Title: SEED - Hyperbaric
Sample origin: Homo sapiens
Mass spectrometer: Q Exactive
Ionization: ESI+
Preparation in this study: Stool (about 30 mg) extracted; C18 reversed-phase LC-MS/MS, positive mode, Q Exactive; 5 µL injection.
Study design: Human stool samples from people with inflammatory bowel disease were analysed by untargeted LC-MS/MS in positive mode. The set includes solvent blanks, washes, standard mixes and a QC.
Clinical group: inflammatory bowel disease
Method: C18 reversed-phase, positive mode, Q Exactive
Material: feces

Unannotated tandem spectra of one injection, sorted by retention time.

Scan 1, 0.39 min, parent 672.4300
peak_mz: [446.2593,226.0943,152.0567,129.1019,84.0810]
rel: [513,3018,10000,1577,431]

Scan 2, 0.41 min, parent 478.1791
peak_mz: [226.0936,152.0567,137.0458]
rel: [2793,10000,1552]

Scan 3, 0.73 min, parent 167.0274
peak_mz: [167.0275,143.9969,134.0475,121.0842,120.9809,120.0808,102.9703,84.9598]
rel: [8467,632,651,496,1213,2898,2500,10000]

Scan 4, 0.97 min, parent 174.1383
peak_mz: [174.1387,156.1286,156.1100,155.1260,154.1226,139.1020,138.0994,137.0961,120.0888,110.1044,96.0887,55.0183]
rel: [1089,1522,438,10000,622,609,4348,448,961,407,676,483]

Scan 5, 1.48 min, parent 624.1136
peak_mz: [447.0714,430.0633,429.0606,403.0816,386.0743,385.0710,367.0603,359.0911,343.0604,341.0813,270.0284,252.0178,226.0389,208.0283]
rel: [2615,481,4548,1493,894,10000,987,765,514,2147,6582,2162,6611,7515]

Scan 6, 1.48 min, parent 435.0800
peak_mz: [415.0721,389.0928,371.0829,363.1142,345.1048,241.0276,240.0244,196.0345,178.0500,121.0650]
rel: [3032,831,547,452,505,432,10000,3667,1125,740]

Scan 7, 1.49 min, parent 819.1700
peak_mz: [448.0738,447.0711,430.0633,429.0606,403.0823,386.0735,385.0707,367.0605,359.0919,343.0603,341.0810,270.0284,252.0180,226.0388,208.0282]
rel: [617,5576,655,8628,1665,709,10000,745,654,489,1891,5913,1976,4800,5488]

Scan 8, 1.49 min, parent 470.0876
peak_mz: [447.0711,429.0605,403.0817,386.0741,385.0710,367.0602,359.0909,343.0612,341.0809,288.0388,270.0284,252.0180,244.0489,226.0388,208.0282,190.0181,116.9857]
rel: [1898,3018,1658,1219,10000,999,736,698,2310,503,7705,2362,407,8911,8701,438,401]

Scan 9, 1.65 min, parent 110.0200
peak_mz: [96.0094,88.0232,87.0042,86.0065,79.0181,77.9989,56.9653]
rel: [1273,1337,10000,460,1810,463,1173]

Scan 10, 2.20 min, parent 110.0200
peak_mz: [96.0093,88.0232,87.0041,79.0180,77.9989,56.9652]
rel: [1210,975,10000,1490,573,1016]

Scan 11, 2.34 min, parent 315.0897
peak_mz: [315.0898,180.0654,167.0533,166.0499,148.0392,131.0338]
rel: [417,568,1650,10000,1193,480]

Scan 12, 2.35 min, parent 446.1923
peak_mz: [446.1949,429.1841,428.1818,385.1634,372.1526,371.1477,341.1508,312.1341,300.1335,285.1240,173.1285,136.0757,130.0863,129.1022,120.0807,110.0712,102.0548,86.0965,84.0810,74.0601,72.0811,70.0655]
rel: [6040,1355,10000,2791,1760,9619,2343,1779,4673,1592,1538,1473,1287,4504,1116,1136,1304,8301,3228,1261,3721,5410]

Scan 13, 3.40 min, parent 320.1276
peak_mz: [320.1277,226.0863,185.0790,184.0756]
rel: [1876,1525,775,10000]

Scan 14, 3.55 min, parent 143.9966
peak_mz: [122.0192,121.9662,120.9808,102.9702,98.0964,88.0232,84.9598,79.0180,70.0128,56.9652]
rel: [2223,639,978,2222,401,6318,8682,10000,1138,1223]

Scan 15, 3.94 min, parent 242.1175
peak_mz: [242.1157,159.0920,110.0600,105.0699,91.0543]
rel: [7666,494,9556,10000,1718]

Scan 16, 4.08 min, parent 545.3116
peak_mz: [545.3096,422.2404,421.2358,420.2272,406.2135,298.1657,297.1591,272.1463,271.1437,180.1015]
rel: [4429,1531,10000,2573,1959,1864,5386,547,4397,625]

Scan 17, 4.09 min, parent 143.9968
peak_mz: [122.0192,121.9660,120.9807,102.9702,98.0964,88.0232,84.9598,79.0180,70.0128,56.9652]
rel: [1567,673,811,1578,412,6733,6211,10000,1292,1162]

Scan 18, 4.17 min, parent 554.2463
peak_mz: [554.2440,228.2459,180.1013,161.1336,147.1175,136.0746,124.0759,105.0352,95.0851,95.0489,89.0601,86.0964,84.0811,78.9966,70.0655]
rel: [10000,600,1136,493,638,532,1029,520,662,517,1113,849,989,456,711]

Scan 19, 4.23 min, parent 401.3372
peak_mz: [401.3403,383.3300,366.3015,322.1396,283.2411,199.1491,192.0289,180.1021,166.0858,159.1170,124.0756,121.1007,119.0855,107.0854,98.0601,95.0856,93.0700,85.0286,81.0701,72.0810,70.0653,67.0547]
rel: [10000,1802,1072,739,978,906,973,2319,6729,836,4463,915,859,1355,834,2874,1092,760,2285,5454,1092,866]

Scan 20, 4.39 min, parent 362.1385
peak_mz: [362.1387,226.0863,185.0790,184.0757]
rel: [2563,1334,629,10000]

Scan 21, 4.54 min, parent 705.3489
peak_mz: [591.3181,466.2340,344.1687,343.1653,290.1018]
rel: [1814,596,1208,10000,1680]

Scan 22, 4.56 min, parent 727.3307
peak_mz: [614.3046,613.2999,490.2302,437.1678,366.1505,365.1474,325.1524,321.1576,313.1500,313.0909,303.1711,202.0839,190.0835,146.0574]
rel: [750,3882,1214,1169,1202,10000,1013,1561,1510,1377,812,2563,592,467]

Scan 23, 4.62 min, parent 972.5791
peak_mz: [567.3103,566.3088,548.2972,451.2448,429.2623]
rel: [1444,10000,629,502,1210]

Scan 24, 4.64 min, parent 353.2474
peak_mz: [353.2498,335.2380,317.2262,308.2430,307.2415,285.1844,271.1696,253.1586,245.1528,243.1376,235.1479,227.1428,225.1641,209.1321,199.1483,197.1321,183.1171,147.1168,145.1011,109.1011,105.0698,95.0853]
rel: [10000,2433,969,436,3911,735,1863,1038,895,4075,1266,710,797,673,862,1020,442,947,891,669,694,918]

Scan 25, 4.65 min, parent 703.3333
peak_mz: [703.3334,579.2483,578.2501,455.1811,454.1753,453.1643,437.8805,411.1551,394.1518,382.1521,381.1454,322.1288,314.0618,290.1014,238.0224,202.2106,180.1013,166.0874,145.9489,109.1095,89.0596]
rel: [1206,1276,10000,6104,5151,6899,692,1011,936,1084,8447,1085,600,835,651,642,1401,637,652,625,1243]

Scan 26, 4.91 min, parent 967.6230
peak_mz: [543.3145,542.3110,524.3010,506.2918,488.2783,371.2587,354.2515,353.2474,335.2365,317.2261,307.2411,253.1590,243.1384,236.0925,235.1488,227.1428]
rel: [1748,10000,4587,1870,1058,1031,646,4792,4514,1584,1505,956,1630,746,713,1000]

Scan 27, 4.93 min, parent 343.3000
peak_mz: [283.1901,241.2357,240.2322,85.0285]
rel: [527,829,10000,4221]

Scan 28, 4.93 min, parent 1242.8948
peak_mz: [426.3214,391.2844,374.2773,373.2737,356.2665,355.2632,337.2521]
rel: [2399,400,607,6284,978,10000,649]

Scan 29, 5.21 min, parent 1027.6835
peak_mz: [545.3290,544.3276,526.3164,509.3079,508.3060,491.3004,490.2951,484.3625,431.3167,413.3063,338.2552,337.2523,319.2431,236.0924,227.1785,227.1431,213.1641,211.1475,209.1327,199.1478,192.0657,159.1167]
rel: [450,4329,3818,428,4927,619,10000,1484,2222,4226,443,6553,2489,2098,537,1479,1213,444,1560,697,470,698]

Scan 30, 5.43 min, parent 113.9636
peak_mz: [113.9635,108.9584,100.0242,96.0809,91.0006,90.9477,90.0008,80.0345,72.9374,71.0294,69.0339,68.0498]
rel: [590,415,696,421,651,2046,472,2866,4822,10000,402,721]

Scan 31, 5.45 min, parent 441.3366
peak_mz: [423.3259,205.1223,203.1055,191.1060,177.0912,165.0911,162.1123,158.9639,151.0751,149.1324,135.1172,133.1011,123.1165,109.1011,107.0853,95.0855,90.9766,85.0284,81.0699,69.0702,55.0546]
rel: [1334,664,1305,743,439,10000,1252,509,2130,511,497,423,498,1235,493,2214,2639,2170,2168,1264,415]

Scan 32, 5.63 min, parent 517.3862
peak_mz: [517.3838,488.3801,487.3770,477.2550,449.2575,431.2455,418.8217,413.2373,348.3366,247.0890,220.8934,169.9773,161.1568,144.0476,121.1135,106.9397,95.0857]
rel: [10000,219,2157,149,1610,734,104,159,120,101,112,104,120,95,100,97,93]

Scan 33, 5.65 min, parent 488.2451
peak_mz: [465.2303,448.2209,447.2195,430.2119,429.2090,412.1999,411.1981,409.1819,407.1658]
rel: [746,1371,10000,465,7881,850,9746,1560,429]

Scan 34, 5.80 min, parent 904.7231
peak_mz: [468.3678,416.3227,415.3206,398.3130,397.3100,383.3304,379.2995,365.3205,241.1949,227.1799,213.1640,159.1172]
rel: [1952,831,6035,1826,10000,2117,522,2500,427,490,589,424]

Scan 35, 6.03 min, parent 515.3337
peak_mz: [515.3348,323.2539,271.7403,156.1055,59.9013,52.9173]
rel: [10000,1223,573,576,498,449]

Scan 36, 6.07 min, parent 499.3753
peak_mz: [499.3811,423.4467,415.3183,279.1916,226.9517,217.7816,171.0647,167.0708,158.9640,139.8481,90.9766]
rel: [10000,208,657,244,2063,166,166,187,3076,145,3564]

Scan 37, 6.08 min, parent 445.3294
peak_mz: [445.3292,308.1470,165.0911,90.9767,62.9296]
rel: [10000,469,1804,1223,300]

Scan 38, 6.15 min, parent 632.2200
peak_mz: [614.2134,469.1760,468.1726,426.1272,292.0884,279.0811,278.0731,190.0990,189.0911,179.1066,178.0942,177.0911,145.0648,137.0598,117.0699]
rel: [440,792,5269,410,2366,451,1175,649,513,1486,457,10000,5737,487,1072]

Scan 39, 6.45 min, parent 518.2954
peak_mz: [455.2284,454.2203,401.8499,381.1915,335.1480,307.1535,307.1198,290.1094,289.1064,262.1172,261.1114,261.0817,247.0959,243.0649,233.1171,215.0703,187.0750,136.8333,89.0597]
rel: [1444,498,413,1973,7622,3464,1044,731,8457,472,10000,495,2361,2338,2028,5981,3975,421,623]

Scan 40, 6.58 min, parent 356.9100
peak_mz: [288.9211,220.9347,90.9766]
rel: [1691,5664,10000]

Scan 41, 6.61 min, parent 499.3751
peak_mz: [499.3806,470.3691,469.3654,226.9515,158.9641,90.9766]
rel: [10000,313,1853,1354,1248,1990]

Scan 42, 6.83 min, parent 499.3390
peak_mz: [499.3344,482.3314,481.3283,336.2582,335.2536,276.1014,187.0730]
rel: [10000,497,2017,203,617,90,109]

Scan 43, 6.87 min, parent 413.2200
peak_mz: [346.2730,346.2367,345.2376,161.1071,144.0807]
rel: [2225,815,10000,443,7437]

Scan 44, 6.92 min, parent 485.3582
peak_mz: [485.3597,468.1371,322.2794,321.2761,319.2276,290.2430,256.9811,224.8317]
rel: [10000,87,741,1833,85,76,74,74]

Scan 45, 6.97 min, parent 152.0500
peak_mz: [152.0473,138.9803,133.9744,128.0190,115.9642,111.0200,100.0242,100.0142,98.0073,97.0095,89.0021,88.0043,87.0042,59.0734,58.0655]
rel: [9697,1292,1431,994,2703,2017,408,2023,1115,8247,1584,10000,1490,3745,1696]

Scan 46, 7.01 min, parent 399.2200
peak_mz: [399.2187,313.1797,281.0701,263.1966,205.8872,198.8140,159.0087,57.0705]
rel: [4751,6177,495,733,458,493,10000,546]

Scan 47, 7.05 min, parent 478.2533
peak_mz: [478.2541,435.2671,434.2638,343.2223,165.0908,136.0392]
rel: [10000,1188,7837,3008,466,722]

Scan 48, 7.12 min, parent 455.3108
peak_mz: [455.3172,437.3214,352.1422,342.1599,305.2439,241.1423,125.0532,90.9771,89.9381,85.0287]
rel: [10000,641,507,555,849,524,476,876,450,2443]

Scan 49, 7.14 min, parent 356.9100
peak_mz: [288.9204,220.9348,90.9767]
rel: [1774,6797,10000]

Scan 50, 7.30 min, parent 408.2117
peak_mz: [408.2117,365.2243,364.2225]
rel: [9385,959,10000]

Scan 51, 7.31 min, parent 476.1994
peak_mz: [430.1931,409.2165,408.2122,365.2267,364.2225]
rel: [3135,1741,10000,608,6582]

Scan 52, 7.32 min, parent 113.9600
peak_mz: [100.0058,99.0060,91.0007,90.0008,80.0346,72.9374,71.0294,70.0655,68.0498]
rel: [2116,1946,2276,2836,2493,1824,10000,430,459]

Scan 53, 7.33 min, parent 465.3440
peak_mz: [465.3474,412.6554,393.7862,343.3742,324.4035,166.0948,165.0911,140.0681,70.9409]
rel: [10000,531,594,517,521,1099,3611,2391,497]

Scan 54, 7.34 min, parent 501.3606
peak_mz: [501.3539,483.3395,435.9296,219.1135,219.0630,203.0890,202.0863,173.0573,160.0753,159.0918,90.9764,86.0319]
rel: [10000,683,536,3916,1984,479,8618,2815,1118,4600,843,466]

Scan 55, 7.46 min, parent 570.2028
peak_mz: [524.1959,457.2125,456.2103,434.2292,390.2399]
rel: [1079,1610,10000,2712,1271]

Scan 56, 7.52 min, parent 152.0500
peak_mz: [152.0474,138.9800,133.9746,117.9593,115.9643,111.0202,109.0193,100.0144,98.0072,97.0096,89.0021,88.0043,87.0042,78.9993,59.0734,58.0656]
rel: [4551,1219,1250,421,2644,1860,649,1978,1593,6421,1775,10000,453,480,1199,641]

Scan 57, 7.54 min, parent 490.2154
peak_mz: [445.2119,444.2065,432.5266,423.2291,422.2277,378.2392,88.8643,86.8938,82.9448,70.9949]
rel: [764,2593,629,627,10000,4087,531,442,916,482]

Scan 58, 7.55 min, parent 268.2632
peak_mz: [268.2637,158.9641,90.9767,86.0964]
rel: [9722,1604,10000,530]

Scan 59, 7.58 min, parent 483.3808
peak_mz: [483.3813,479.6830,176.0526,90.9767,76.9750,64.9779]
rel: [10000,512,453,504,378,613]

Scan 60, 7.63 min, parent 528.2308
peak_mz: [482.2256,461.2465,460.2439,416.2537]
rel: [1809,1445,10000,5117]

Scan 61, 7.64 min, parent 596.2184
peak_mz: [483.2260,482.2269,460.2458,416.2531,257.1786]
rel: [1411,10000,2864,1929,406]

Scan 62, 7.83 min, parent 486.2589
peak_mz: [486.2594,443.2736,442.2690,402.2349,132.9866,103.9954,103.0935,63.9451,56.0779]
rel: [10000,660,7681,409,498,360,376,327,325]

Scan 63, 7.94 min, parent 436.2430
peak_mz: [436.2443,393.2577,392.2535]
rel: [10000,1028,8765]
